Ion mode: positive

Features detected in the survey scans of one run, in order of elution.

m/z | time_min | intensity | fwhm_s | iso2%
789.625 | 7.58 | 8.2e3 | 42 | -
128.061 | 7.58 | 8.2e3 | 3 | -
223.167 | 7.58 | 7.5e3 | 4 | -
753.572 | 7.58 | 7.4e3 | 5 | -
249.185 | 7.58 | 7.0e3 | 3 | -
131.085 | 7.58 | 6.8e3 | 3 | -
772.615 | 7.58 | 6.6e3 | 46 | -
359.165 | 7.59 | 2.3e4 | 4 | -
812.610 | 7.59 | 1.7e4 | 8 | -
744.571 | 7.59 | 1.1e4 | 9 | -
766.568 | 7.59 | 1.1e4 | 3 | -
794.593 | 7.59 | 1.0e4 | 4 | -
245.227 | 7.59 | 8.3e3 | 3 | -
835.600 | 7.59 | 8.2e3 | 4 | -
755.539 | 7.59 | 7.9e3 | 3 | -
675.433 | 7.59 | 7.9e3 | 3 | -
730.529 | 7.59 | 7.5e3 | 43 | -
115.054 | 7.59 | 7.4e3 | 3 | -
365.161 | 7.59 | 7.4e3 | 5 | -
368.423 | 7.59 | 7.7e4 | 3 | 3
480.343 | 7.59 | 3.1e4 | 3 | -
734.566 | 7.59 | 3.1e4 | 48 | -
768.573 | 7.59 | 2.5e4 | 4 | -
850.552 | 7.59 | 1.1e4 | 3 | 18
782.851 | 7.59 | 8.0e3 | 3 | -
502.326 | 7.60 | 6.7e3 | 4 | -
313.273 | 7.61 | 3.6e4 | 3 | -
282.281 | 7.61 | 3.1e4 | 4 | -
425.286 | 7.61 | 1.5e4 | 3 | -
546.486 | 7.65 | 7.9e3 | 7 | -
547.475 | 7.65 | 7.5e3 | 26 | -
387.182 | 7.65 | 2.4e4 | 3 | 34
369.208 | 7.65 | 1.8e4 | 3 | -
343.286 | 7.66 | 1.7e4 | 21 | -
506.360 | 7.66 | 1.6e4 | 4 | -
375.225 | 7.66 | 2.9e4 | 3 | -
319.195 | 7.68 | 2.3e4 | 3 | -
854.561 | 7.68 | 1.1e4 | 3 | 30
762.608 | 7.68 | 1.0e4 | 3 | -
175.146 | 7.68 | 7.6e3 | 3 | -
161.132 | 7.68 | 7.3e3 | 3 | -
778.535 | 7.68 | 5.9e4 | 3 | -
768.573 | 7.68 | 3.6e4 | 4 | -
754.536 | 7.68 | 3.6e4 | 3 | -
281.247 | 7.68 | 3.2e4 | 4 | -
830.563 | 7.68 | 2.5e4 | 3 | -
782.851 | 7.68 | 2.1e4 | 3 | -
443.252 | 7.68 | 1.8e4 | 37 | -
465.236 | 7.68 | 1.5e4 | 5 | -
802.520 | 7.68 | 1.4e4 | 4 | -
753.574 | 7.68 | 1.3e4 | 3 | -
740.555 | 7.68 | 1.3e4 | 3 | -
824.539 | 7.68 | 9.6e3 | 4 | -
790.557 | 7.68 | 8.3e3 | 5 | -
725.825 | 7.68 | 8.3e3 | 3 | -
796.585 | 7.68 | 8.3e3 | 4 | -
189.164 | 7.68 | 7.1e3 | 3 | -
723.500 | 7.68 | 7.0e3 | 4 | -
437.193 | 7.68 | 6.6e3 | 37 | -
828.547 | 7.69 | 5.4e4 | 3 | -
832.578 | 7.69 | 5.1e4 | 4 | -
834.597 | 7.69 | 2.9e4 | 4 | -
325.211 | 7.69 | 2.4e4 | 4 | -
850.552 | 7.69 | 2.3e4 | 3 | 14
766.570 | 7.69 | 1.7e4 | 4 | -
876.564 | 7.69 | 1.2e4 | 3 | 27
666.479 | 7.69 | 9.3e3 | 8 | -
393.199 | 7.69 | 8.5e3 | 3 | -
261.130 | 7.69 | 8.1e3 | 18 | -
639.388 | 7.69 | 7.4e3 | 3 | 56
587.463 | 7.69 | 6.7e3 | 8 | -
335.167 | 7.69 | 1.8e4 | 3 | -
582.368 | 7.69 | 7.0e3 | 23 | -
548.294 | 7.71 | 6.7e3 | 9 | -
339.289 | 7.71 | 3.0e4 | 3 | -
357.299 | 7.71 | 1.7e4 | 3 | -
537.338 | 7.72 | 2.8e4 | 24 | -
407.315 | 7.72 | 1.9e4 | 3 | -
429.297 | 7.72 | 1.7e4 | 3 | -
185.114 | 7.72 | 9.6e3 | 77 | -
353.266 | 7.73 | 1.2e4 | 3 | -
415.233 | 7.73 | 9.4e3 | 4 | -
613.479 | 7.77 | 9.0e3 | 21 | -
510.355 | 7.78 | 2.9e4 | 4 | -
489.360 | 7.78 | 8.9e3 | 74 | -
217.104 | 7.78 | 8.2e3 | 11 | -
587.462 | 7.78 | 7.0e3 | 21 | -
210.128 | 7.79 | 1.0e4 | 3 | -
512.501 | 7.79 | 3.3e4 | 3 | 6
552.402 | 7.80 | 2.0e4 | 4 | -
574.385 | 7.80 | 9.2e3 | 4 | -
427.304 | 7.80 | 7.4e3 | 64 | -
623.315 | 7.80 | 1.3e4 | 19 | -
331.263 | 7.81 | 3.6e4 | 3 | -
375.225 | 7.81 | 2.5e4 | 3 | -
387.181 | 7.81 | 8.4e3 | 3 | 46
484.470 | 7.81 | 8.7e3 | 3 | -
357.299 | 7.82 | 7.1e4 | 3 | -
265.253 | 7.82 | 5.0e4 | 3 | -
247.241 | 7.82 | 1.7e4 | 2 | -
441.249 | 7.82 | 9.5e3 | 4 | -
536.371 | 7.82 | 8.8e4 | 3 | -
379.281 | 7.82 | 5.2e4 | 3 | -
558.352 | 7.83 | 3.2e4 | 3 | -
537.346 | 7.83 | 3.1e4 | 8 | -
578.416 | 7.84 | 2.1e4 | 4 | -
307.264 | 7.84 | 6.0e4 | 3 | -
363.182 | 7.84 | 1.8e4 | 3 | 38
351.225 | 7.84 | 9.0e3 | 3 | -
600.400 | 7.85 | 9.6e3 | 3 | -
494.316 | 7.86 | 9.1e3 | 22 | -
559.130 | 7.87 | 2.9e4 | 3 | 34
355.069 | 7.87 | 1.1e4 | 3 | -
539.347 | 7.87 | 9.3e3 | 4 | -
91.505 | 7.87 | 1.7e4 | 26 | -
371.100 | 7.87 | 1.3e4 | 3 | 28
488.357 | 7.88 | 3.5e4 | 73 | -
165.990 | 7.88 | 1.2e4 | 98 | -
98.961 | 7.89 | 2.0e4 | 26 | -
533.387 | 7.89 | 1.5e4 | 71 | -
406.263 | 7.89 | 6.9e3 | 20 | -
90.507 | 7.90 | 4.3e4 | 26 | -
100.957 | 7.90 | 8.1e3 | 25 | -
99.513 | 7.91 | 1.4e4 | 24 | -
621.439 | 7.91 | 1.3e4 | 81 | -
143.959 | 7.91 | 1.1e4 | 25 | -
261.130 | 7.91 | 7.6e3 | 6 | -
140.996 | 7.92 | 1.4e4 | 42 | -
141.983 | 7.92 | 3.6e4 | 26 | -
565.364 | 7.93 | 1.3e4 | 3 | 10
867.541 | 7.93 | 1.2e4 | 35 | -
184.985 | 7.93 | 1.6e4 | 24 | -
428.333 | 7.94 | 8.9e3 | 20 | -
472.362 | 7.94 | 8.7e3 | 19 | -
217.104 | 7.95 | 9.3e3 | 16 | -
667.556 | 7.95 | 7.1e3 | 4 | -
538.327 | 7.97 | 2.8e4 | 4 | -
494.586 | 7.97 | 1.6e4 | 3 | -
199.188 | 8.00 | 9.5e3 | 142 | -
333.278 | 8.00 | 9.2e4 | 3 | -
125.984 | 8.01 | 3.3e4 | 1 | -
284.293 | 8.01 | 2.3e4 | 2 | -
332.330 | 8.01 | 1.8e4 | 1 | -
256.263 | 8.01 | 1.5e4 | 1 | -
310.309 | 8.01 | 8.9e3 | 1 | -
366.370 | 8.01 | 8.5e3 | 2 | -
445.231 | 8.01 | 8.4e3 | 2 | -
280.095 | 8.01 | 7.2e3 | 19 | -
377.242 | 8.01 | 4.0e4 | 3 | -
564.340 | 8.01 | 2.3e4 | 4 | 8
520.607 | 8.01 | 1.3e4 | 3 | -
387.197 | 8.01 | 8.5e3 | 3 | -
675.543 | 8.02 | 6.3e4 | 14 | 8
389.198 | 8.02 | 3.3e4 | 3 | 41
540.534 | 8.02 | 2.8e4 | 4 | -
496.375 | 8.02 | 2.0e4 | 4 | -
744.569 | 8.02 | 1.0e4 | 24 | -
718.576 | 8.02 | 9.1e3 | 32 | 43
562.420 | 8.02 | 7.6e3 | 4 | -
338.341 | 8.02 | 9.7e4 | 5 | -
731.602 | 8.02 | 1.3e4 | 48 | -
759.570 | 8.02 | 1.2e4 | 25 | -
732.553 | 8.03 | 1.4e4 | 20 | -
735.570 | 8.03 | 8.1e3 | 25 | -
184.073 | 8.03 | 1.9e4 | 57 | -
762.588 | 8.03 | 1.5e4 | 20 | -
812.609 | 8.03 | 1.4e4 | 25 | -
706.587 | 8.03 | 1.0e4 | 46 | -
560.406 | 8.04 | 8.7e3 | 6 | -
662.539 | 8.05 | 7.9e3 | 21 | -
261.127 | 8.06 | 7.2e3 | 3 | -
198.185 | 8.07 | 7.7e4 | 108 | -
564.438 | 8.07 | 9.6e3 | 3 | -
395.220 | 8.08 | 2.8e4 | 3 | 36
413.270 | 8.08 | 1.5e4 | 4 | -
586.418 | 8.08 | 7.7e3 | 7 | -
261.130 | 8.09 | 7.7e3 | 5 | -
718.578 | 8.10 | 6.8e3 | 17 | -
217.107 | 8.11 | 7.1e3 | 3 | -
702.554 | 8.11 | 7.0e3 | 16 | -
546.391 | 8.12 | 2.7e4 | 4 | -
538.338 | 8.12 | 1.2e4 | 6 | -
581.364 | 8.13 | 3.4e4 | 17 | -
850.552 | 8.13 | 3.0e4 | 4 | 15
661.537 | 8.13 | 2.0e4 | 20 | -
681.576 | 8.13 | 1.7e4 | 3 | 9
361.234 | 8.13 | 1.7e4 | 48 | -
339.182 | 8.13 | 1.6e4 | 4 | 34
876.568 | 8.13 | 1.3e4 | 6 | 25
846.533 | 8.13 | 6.9e3 | 7 | 104
828.550 | 8.14 | 8.5e4 | 3 | -
768.574 | 8.14 | 6.4e4 | 3 | 19
754.540 | 8.14 | 6.3e4 | 3 | -
782.851 | 8.14 | 5.5e4 | 3 | -
834.596 | 8.14 | 5.4e4 | 3 | 17
493.315 | 8.14 | 5.2e4 | 53 | 4
537.338 | 8.14 | 4.6e4 | 26 | 5
723.539 | 8.14 | 4.4e4 | 3 | -
753.583 | 8.14 | 4.2e4 | 3 | -
265.253 | 8.14 | 3.6e4 | 4 | -
